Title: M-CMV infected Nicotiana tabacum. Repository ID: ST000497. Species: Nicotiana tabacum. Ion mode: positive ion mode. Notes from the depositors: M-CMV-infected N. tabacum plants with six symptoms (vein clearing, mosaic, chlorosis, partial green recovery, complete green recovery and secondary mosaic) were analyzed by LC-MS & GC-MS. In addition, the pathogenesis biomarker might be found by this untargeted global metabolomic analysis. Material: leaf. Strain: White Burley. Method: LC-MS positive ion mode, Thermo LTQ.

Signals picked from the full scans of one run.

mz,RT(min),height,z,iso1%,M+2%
477.4,0.96,1.1e4,1,51,12
300.1,0.97,2.4e4,-,-,-
233.1,0.97,2.1e4,-,-,-
234.1,0.97,1.3e4,-,-,-
91.0,0.97,3.4e4,-,-,-
484.3,0.98,2.6e4,1,14,16
208.1,0.98,2.1e4,-,-,-
219.2,0.99,5.4e4,-,-,-
174.1,0.99,4.0e4,-,-,-
274.1,0.99,1.2e4,-,-,-
86.0,1.00,3.7e4,-,-,-
217.2,1.00,2.0e4,-,-,-
662.2,1.00,1.3e4,1,31,-
346.1,1.00,1.8e4,-,-,-
192.2,1.03,5.6e4,-,-,-
189.2,1.03,2.8e4,-,-,-
194.2,1.03,2.4e4,-,-,-
164.1,1.05,2.9e4,-,-,-
197.2,1.05,1.4e4,-,-,-
238.1,1.06,4.3e4,1,19,-
128.2,1.06,1.1e4,-,-,-
427.0,1.06,3.2e4,1,36,-
390.4,1.06,1.2e4,-,-,-
245.1,1.07,2.1e4,-,-,-
222.1,1.07,1.4e4,-,-,-
297.1,1.07,1.3e4,-,-,-
448.0,1.08,2.0e4,1,41,-
243.1,1.08,1.8e4,-,-,-
416.0,1.08,1.2e4,-,-,-
515.3,1.09,3.3e4,1,36,-
338.2,1.09,2.4e4,-,-,-
351.8,1.09,1.2e4,-,-,-
130.1,1.09,5.5e4,-,-,-
518.0,1.09,2.3e4,1,41,21
142.2,1.10,3.0e4,-,-,-
286.4,1.10,1.2e4,-,-,-
228.1,1.11,1.2e4,-,-,-
661.8,1.11,4.2e4,1,20,-
509.9,1.11,3.6e4,-,-,-
107.0,1.11,3.4e4,-,-,-
